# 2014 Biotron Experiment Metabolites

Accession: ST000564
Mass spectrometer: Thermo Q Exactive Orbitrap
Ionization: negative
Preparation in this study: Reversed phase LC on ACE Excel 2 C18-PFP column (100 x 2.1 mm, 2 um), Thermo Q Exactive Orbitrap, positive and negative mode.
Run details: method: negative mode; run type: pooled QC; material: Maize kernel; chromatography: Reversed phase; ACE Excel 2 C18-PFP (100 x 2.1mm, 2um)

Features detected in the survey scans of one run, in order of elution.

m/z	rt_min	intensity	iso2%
88.9785	2.07	3.9e4	-
380.9137	2.08	6.2e4	-
432.9288	2.08	5.2e4	-
338.9477	2.08	5.0e4	-
364.9409	2.08	1.4e5	-
370.9575	2.08	1.2e5	-
127.0035	2.08	3.8e4	-
125.0242	2.09	4.4e4	-
362.0507	2.10	2.6e5	-
196.8939	2.13	3.7e4	-
329.0121	2.14	3.8e4	-
71.0131	2.16	7.5e4	-
137.0356	2.16	8.0e4	-
272.9858	2.16	4.3e4	-
181.9765	2.16	3.6e4	-
182.9907	2.17	4.6e5	-
232.9444	2.17	1.3e5	-
244.9609	2.17	6.8e4	-
158.9932	2.17	5.0e4	-
162.0124	2.18	4.5e4	-
128.9596	2.18	3.8e4	-
172.9621	2.19	4.0e4	-
308.9149	2.20	5.8e4	-
222.9194	2.20	4.1e4	-
104.9537	2.20	9.2e4	-
232.9145	2.20	5.1e4	-
254.9262	2.21	7.2e4	-
394.8908	2.21	6.0e4	-
256.9005	2.21	3.7e4	-
378.9175	2.21	9.7e4	-
226.9660	2.21	3.8e4	-
111.0086	2.22	1.9e5	-
258.9158	2.22	1.8e5	-
334.9108	2.22	8.4e4	-
226.9272	2.22	7.4e4	-
304.9137	2.23	6.9e4	-
154.9282	2.23	5.0e4	-
166.9240	2.23	4.8e4	-
174.9339	2.23	4.2e4	-
388.8739	2.23	3.3e4	-
248.9602	2.23	4.9e5	-
164.9272	2.23	1.6e5	-
384.9347	2.23	5.9e4	-
188.9075	2.23	3.7e4	-
180.8994	2.24	8.7e4	-
372.9015	2.24	3.8e4	-
204.9019	2.24	3.7e4	-
129.9757	2.24	5.8e4	-
205.0353	2.24	3.6e4	-
176.9600	2.24	3.4e4	-
316.9479	2.25	1.6e5	-
238.9316	2.25	5.5e4	-
310.9310	2.26	2.3e5	-
326.9026	2.26	1.0e5	-
314.9324	2.26	5.0e4	-
376.9015	2.26	3.6e4	-
136.9097	2.26	3.4e4	-
320.8856	2.26	5.8e4	-
170.9442	2.26	3.4e4	-
99.0084	2.27	1.3e5	-
201.0375	2.27	6.2e4	-
133.0506	2.30	3.3e5	-
255.0121	2.30	3.8e4	-
147.0662	2.30	1.6e5	-
142.0507	2.32	3.8e4	-
353.0103	2.32	1.2e5	-
331.0281	2.34	2.9e5	-
222.9563	2.34	5.1e4	-
273.0587	2.34	3.9e4	-
374.9919	2.34	6.9e4	-
459.1354	2.35	4.3e4	-
147.0298	2.35	6.5e4	-
172.9538	2.35	5.9e4	-
266.9440	2.35	4.1e4	-
204.9930	2.35	3.8e4	-
88.9967	2.35	3.4e4	-
117.0519	2.36	1.2e5	-
340.9731	2.36	7.7e4	-
116.9918	2.36	7.3e4	-
229.9994	2.36	5.8e4	-
187.0107	2.36	4.0e4	-
180.9896	2.36	1.9e5	-
258.9506	2.36	5.0e4	-
216.9438	2.37	4.5e5	-
318.9984	2.37	1.7e5	-
336.9460	2.37	1.4e5	-
397.0356	2.37	1.1e5	-
419.0183	2.37	6.5e4	-
378.9346	2.37	5.7e4	-
272.9604	2.37	4.6e4	-
256.9711	2.37	3.6e4	-
258.0309	2.37	3.1e5	-
272.9923	2.37	1.1e5	-
260.9338	2.37	5.7e4	-
334.9561	2.37	3.6e4	-
99.0083	2.38	4.0e5	-
310.9468	2.38	1.5e5	-
207.9916	2.38	1.0e5	-
376.9867	2.38	5.5e4	-
391.0195	2.38	3.9e4	-
